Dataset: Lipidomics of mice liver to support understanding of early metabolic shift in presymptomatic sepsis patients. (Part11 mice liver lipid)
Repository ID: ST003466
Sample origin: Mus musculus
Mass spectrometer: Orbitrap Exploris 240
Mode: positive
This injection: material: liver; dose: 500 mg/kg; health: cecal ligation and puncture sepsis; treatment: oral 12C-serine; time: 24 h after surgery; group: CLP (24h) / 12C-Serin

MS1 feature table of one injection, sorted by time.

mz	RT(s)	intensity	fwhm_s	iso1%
914.347	318	1.6e5	6	-
701.559	318	7.2e5	7	41
445.120	318	3.5e5	6	35
712.491	318	3.5e5	7	56
790.211	318	1.8e5	5	-
742.539	318	1.7e5	10	-
773.532	319	2.3e5	7	32
836.525	319	1.5e5	8	49
203.081	319	1.5e5	10	-
926.575	319	1.5e5	7	-
795.513	319	1.2e5	7	-
826.535	320	6.4e5	6	58
790.558	320	5.7e5	6	49
462.147	320	5.6e5	6	45
846.460	320	3.1e5	7	51
830.494	320	5.4e5	5	57
868.440	320	1.9e5	6	55
852.475	320	1.5e5	5	63
842.511	320	1.4e5	4	-
690.016	321	1.1e5	4	84
426.431	322	2.0e5	5	27
888.507	322	2.0e5	6	40
784.489	322	1.2e5	6	-
670.242	324	1.2e6	6	63
704.521	324	3.7e5	11	57
684.454	324	3.1e5	5	53
611.365	324	1.4e5	5	-
612.371	324	1.2e5	7	-
934.029	326	1.3e5	21	-
834.528	328	4.7e5	9	56
880.582	329	1.4e5	8	54
579.439	329	1.4e5	5	33
557.457	329	5.4e5	5	36
630.546	329	4.8e5	5	40
837.621	330	2.7e5	6	48
419.315	330	1.2e5	8	26
897.481	331	9.5e5	6	53
903.497	331	4.3e5	7	52
965.467	331	3.7e5	7	49
736.492	331	2.2e5	6	48
712.491	331	1.6e5	6	-
904.589	331	3.6e5	6	-
932.622	331	1.2e5	5	49
1033.455	332	1.8e5	5	-
636.520	332	1.6e5	5	37
678.531	332	1.4e5	16	53
664.551	332	1.2e5	8	68
1034.799	333	1.7e5	6	104
517.903	333	5.9e5	6	70
782.470	335	1.3e5	5	-
704.779	336	1.5e5	16	-
776.458	336	1.2e5	6	-
760.492	337	4.7e5	5	52
768.554	337	7.7e5	10	52
521.328	338	1.3e5	16	-
434.762	339	2.4e5	6	46
719.539	339	2.2e5	5	-
650.500	339	1.3e5	16	-
808.578	339	3.1e5	7	-
982.509	339	2.0e5	7	-
986.532	339	1.6e5	5	-
953.041	339	1.5e5	14	-
789.575	339	1.3e5	5	-
758.221	339	1.1e5	12	-
774.564	340	1.1e6	7	54
203.086	340	4.2e5	7	-
914.523	340	3.8e5	6	61
734.052	340	1.8e5	8	-
1014.526	340	1.6e5	5	-
748.212	340	1.4e5	10	-
238.099	340	1.3e5	9	-
936.568	340	1.3e5	7	-
698.499	341	3.6e5	5	61
991.482	341	2.1e5	6	73
726.530	341	1.8e5	5	-
888.623	341	1.7e5	5	-
738.707	341	1.6e5	5	-
227.448	341	1.4e5	5	-
543.340	341	1.3e5	12	-
558.422	341	1.3e5	113	-
207.645	341	1.2e5	7	-
660.489	341	1.2e5	11	-
625.519	341	1.2e6	6	46
907.531	341	1.1e6	6	54
868.525	341	7.9e5	5	43
928.590	341	3.7e5	5	62
754.566	341	3.6e5	4	47
930.605	341	3.2e5	5	49
822.460	341	2.5e5	10	-
929.512	341	2.0e5	8	83
394.316	341	2.0e5	7	-
920.542	341	1.8e5	7	-
879.495	341	1.7e5	5	-
941.468	341	1.7e5	7	-
573.450	341	1.6e5	5	-
738.588	341	1.4e5	5	-
958.639	341	1.4e5	4	-
804.489	341	1.3e5	14	-
743.541	341	1.3e5	6	-
828.553	341	1.2e5	6	-
533.280	341	1.2e5	9	-
727.575	341	1.2e5	6	-
846.459	341	1.2e5	6	-
835.533	342	1.0e6	6	55
575.503	342	7.7e5	6	33
923.498	342	6.0e5	6	51
857.515	342	5.2e5	7	47
371.240	342	4.8e5	10	-
873.481	342	2.8e5	7	57
818.510	342	2.5e5	5	65
387.214	342	1.9e5	5	-
800.456	342	1.6e5	6	-
572.437	342	1.5e5	73	-
741.042	342	1.5e5	5	-
476.306	342	1.3e5	21	-
828.476	342	1.3e5	5	-
868.440	342	1.2e5	8	-
802.535	343	1.2e6	5	50
812.523	343	7.2e5	5	52
806.494	343	2.8e5	7	65
690.179	343	1.5e5	6	-
740.550	343	1.3e5	9	-
724.038	343	1.3e5	11	-
710.395	343	1.3e5	11	-
765.226	343	1.2e5	8	-
742.538	343	2.4e5	7	-
203.081	343	2.2e5	7	-
331.248	343	1.8e5	9	-
719.038	343	1.1e5	7	-
686.182	344	9.8e5	5	68
752.520	344	4.8e5	7	43
597.449	344	1.9e5	12	-
630.546	344	1.3e5	7	-
892.541	344	1.3e5	26	-
972.388	344	1.2e5	12	-
864.512	344	1.1e5	10	-
820.506	345	1.2e5	4	-
826.536	345	1.3e5	6	70
557.457	347	3.6e5	8	40
689.559	350	9.2e5	9	46
810.528	350	4.9e5	11	51
914.545	350	1.2e5	6	72
626.216	352	4.5e5	5	55
905.511	352	1.2e5	5	-
967.482	352	1.1e5	4	-
861.549	353	6.6e5	7	51
899.495	353	2.8e5	9	51
800.583	353	2.1e5	13	-
903.578	354	3.4e5	8	-
368.389	354	1.6e5	4	-
883.531	354	4.9e5	7	62
601.519	354	4.8e5	7	38
760.513	354	3.2e5	6	55
743.378	354	1.7e5	5	-
517.902	355	2.3e5	4	67
756.624	356	6.6e5	8	-
876.503	356	2.9e5	6	-
398.256	356	1.7e5	6	-
908.492	356	4.9e5	8	-
863.511	356	3.6e5	7	-
814.606	356	3.0e5	7	54
814.535	356	2.1e5	3	-
388.254	356	2.0e5	11	-
716.439	356	1.9e5	9	-
970.466	356	1.6e5	6	-
634.542	356	1.3e5	10	-
836.494	357	3.4e5	5	-
892.467	357	2.3e5	3	-
726.197	357	2.3e5	5	-
830.479	357	2.2e5	6	-
972.053	357	2.1e5	5	-
810.026	357	2.0e5	5	-
592.494	357	2.0e5	8	-
543.341	357	1.4e5	5	-
838.496	357	1.3e5	5	-
203.086	358	6.4e5	14	-
912.515	358	5.3e5	6	48
940.511	358	3.7e5	6	-
779.036	358	3.5e5	3	-
775.526	358	3.1e5	6	142
758.513	358	2.4e5	6	-
258.098	358	2.2e5	75	-
227.451	358	2.1e5	14	-
915.528	358	1.8e5	6	-
245.100	358	1.5e5	24	-
976.484	358	1.5e5	7	-
846.524	358	7.9e5	11	55
898.479	358	2.9e5	8	-
909.498	358	2.2e5	8	-
397.754	359	3.3e5	9	-
598.453	359	1.8e5	8	-
760.464	359	1.8e5	9	-
620.524	360	3.6e5	11	33
648.555	360	2.1e5	8	-
232.928	360	1.9e5	32	-
203.081	361	3.7e5	12	-
350.254	361	2.2e5	16	-
832.485	362	2.9e5	5	-
764.521	362	2.7e5	6	-
597.449	362	2.7e5	8	-
660.489	362	2.3e5	6	-
704.515	362	2.0e5	10	-
557.456	362	4.0e5	5	35
864.514	362	2.5e5	14	-
202.072	362	1.1e5	5	-
818.511	363	5.6e5	5	55
236.168	363	2.3e5	17	-
864.623	363	2.1e5	5	-
422.762	363	2.0e5	8	-
613.422	363	1.9e5	7	-
387.214	363	1.7e5	6	-
902.575	364	6.6e5	7	-
890.521	364	3.7e5	8	77
872.474	364	1.8e5	5	-
936.569	364	1.3e5	10	-
844.525	364	1.0e6	7	53
810.502	364	7.9e5	7	67
962.532	364	2.6e5	7	-
958.510	364	2.4e5	7	-
826.472	364	2.1e5	8	-
227.448	364	1.7e5	13	-
702.217	364	1.6e5	6	-
424.363	364	1.4e5	18	-
371.241	365	4.5e5	15	-
331.248	365	2.1e5	10	-
777.067	365	1.8e5	6	-
565.354	365	1.7e5	5	-
201.645	365	1.6e5	7	-
728.525	365	1.4e5	12	-
896.540	365	3.2e5	8	-
453.344	365	1.3e5	6	-
600.468	365	1.2e5	7	-
338.342	365	1.2e5	9	-
743.044	366	2.2e5	7	-
822.527	366	2.1e5	5	-
558.421	366	2.0e5	11	-
344.228	366	1.5e5	6	-
719.030	366	1.1e5	7	-
528.411	367	2.0e5	9	-
760.492	367	5.2e5	6	41
892.295	367	2.6e5	5	-
851.636	367	1.9e5	5	-
220.935	367	1.6e5	9	-
776.459	367	1.5e5	7	-
736.207	367	1.5e5	5	-
361.366	367	1.3e5	9	-
992.070	367	1.3e5	7	-
283.175	367	1.3e5	14	-
878.283	368	1.2e6	6	75
878.575	368	5.7e5	7	52
891.277	368	2.2e5	5	-
760.056	368	1.7e5	3	-
871.180	368	1.6e5	4	64
861.548	368	1.5e5	6	-
601.519	368	1.5e5	7	-
782.470	368	1.5e5	5	-
396.332	368	1.4e5	16	-
842.591	368	1.3e5	8	-
906.314	369	6.3e5	7	80
764.547	369	4.7e5	5	44
893.296	369	2.6e5	5	78
760.222	369	2.1e5	10	-
883.530	369	1.1e5	5	-
688.490	369	2.5e5	7	55
794.577	369	1.3e5	8	-
747.517	370	1.6e5	9	-
575.504	370	1.5e5	6	-
784.488	370	1.4e5	5	-
801.583	370	1.3e5	7	-
762.507	371	1.2e6	7	46
388.254	371	1.3e5	8	-
382.317	371	1.3e5	4	-
718.539	373	3.0e5	10	-
764.516	375	2.4e5	4	-
751.583	376	4.5e5	5	-
719.540	376	3.3e5	3	-
730.245	376	2.5e5	4	-
616.461	376	1.6e5	3	-
582.473	377	8.1e5	6	-
810.531	377	5.1e5	9	-
794.509	377	4.0e5	7	56
543.341	377	2.9e5	4	-
225.131	377	2.1e5	4	-
763.070	377	3.7e5	5	-
864.515	377	3.3e5	8	-
389.397	377	3.2e5	39	-
840.509	377	2.8e5	5	-
801.544	378	1.0e6	7	67
856.489	378	3.0e5	9	-
203.086	379	1.2e6	7	-
889.527	379	5.9e5	6	-
751.510	379	5.8e5	7	-
702.215	379	5.0e5	5	65
1219.332	379	4.7e5	5	-
794.060	379	4.6e5	5	105
840.624	379	4.3e5	8	-
556.442	379	2.4e5	11	-
805.051	379	9.2e5	5	-
938.531	379	8.2e5	8	65
934.511	379	8.2e5	7	55
750.507	379	7.3e5	7	-
410.762	379	6.0e5	6	-
862.509	379	5.9e5	5	51
902.519	379	4.3e5	7	75
835.536	379	4.0e5	7	88
740.547	379	3.7e5	6	-
227.448	379	3.0e5	7	-
512.415	379	2.9e5	10	-
484.384	379	2.3e5	9	-
304.300	379	2.2e5	17	-
496.420	379	1.6e5	11	-
890.575	380	1.2e6	6	46
470.369	380	2.7e5	9	-
222.113	380	2.4e5	48	-
966.527	381	7.1e5	7	69
793.561	381	6.5e5	5	74
841.625	381	4.1e5	7	-
904.590	381	3.8e5	9	-
227.452	381	2.7e5	7	-
242.121	381	2.1e5	62	-
726.530	381	6.6e5	7	52
1002.499	381	4.8e5	7	-
736.490	383	8.8e5	7	46
798.458	383	2.9e5	5	-
777.578	383	2.5e5	3	-
1011.085	383	2.1e5	5	-
777.235	383	1.6e5	5	-
572.437	383	1.6e5	3	-
584.473	383	1.2e5	14	-
820.444	384	2.3e5	7	-
758.471	384	2.0e5	7	75
786.905	384	1.7e5	3	-
856.584	385	2.1e5	7	68
844.585	385	1.4e5	7	60
522.150	385	1.3e5	6	-
626.216	385	1.2e5	9	45
450.431	386	3.2e5	6	34
769.896	387	1.3e5	3	-
703.574	388	1.5e5	7	-
832.504	389	1.2e5	12	-
786.503	389	8.8e5	8	43
870.458	389	2.0e5	8	56
802.472	389	1.9e5	8	40
938.443	390	1.3e5	5	-
760.494	390	2.6e5	6	41
808.485	390	2.5e5	7	47
848.473	390	1.8e5	5	45
837.612	390	1.5e5	9	-
245.100	390	1.2e5	17	-
723.143	391	2.6e5	6	53
730.245	392	1.1e6	6	73
721.535	392	1.2e5	3	-
744.261	392	4.3e5	6	62
595.137	392	2.6e5	7	54
707.169	393	2.8e5	5	64
772.233	393	2.2e5	7	-
846.522	394	1.9e5	6	-
376.395	394	1.9e5	3	-
440.358	394	1.4e5	17	-
816.587	394	3.6e5	6	-
793.576	394	1.5e5	7	-
570.547	395	1.2e6	5	37
742.562	395	7.6e5	5	40
798.529	395	6.1e5	5	48
866.573	395	3.2e5	5	61
840.507	395	3.1e5	5	37
394.316	395	1.8e5	8	-
916.591	395	1.6e5	8	-
419.315	395	1.5e5	5	-
716.438	395	1.4e5	6	-
654.333	395	1.3e5	6	-
558.421	395	1.2e5	14	-
752.522	396	6.3e5	7	-
814.537	396	5.2e5	12	57
371.359	396	2.7e5	5	-
432.280	396	2.2e5	11	-
796.747	396	2.2e5	5	-
528.410	396	1.5e5	17	-
533.280	396	1.2e5	7	-
882.600	396	3.7e5	7	74
824.542	396	3.1e5	5	-
214.918	396	2.7e5	17	-
672.412	396	1.5e5	9	-
788.522	397	4.5e5	7	70
397.754	397	3.9e5	4	48
282.905	397	3.6e5	25	-
331.248	397	3.1e5	7	-
236.168	397	2.5e5	9	-
371.241	398	5.3e5	10	-
753.525	398	4.7e5	6	33
818.570	398	2.4e5	3	-
842.591	398	2.3e5	3	-
821.590	398	2.0e5	6	-
776.564	398	1.9e5	5	-
678.508	398	1.6e5	4	-
368.425	398	1.2e5	15	-
834.572	398	6.5e5	4	69
350.892	398	2.9e5	17	-
401.738	398	2.7e5	5	-
730.536	398	2.7e5	9	-
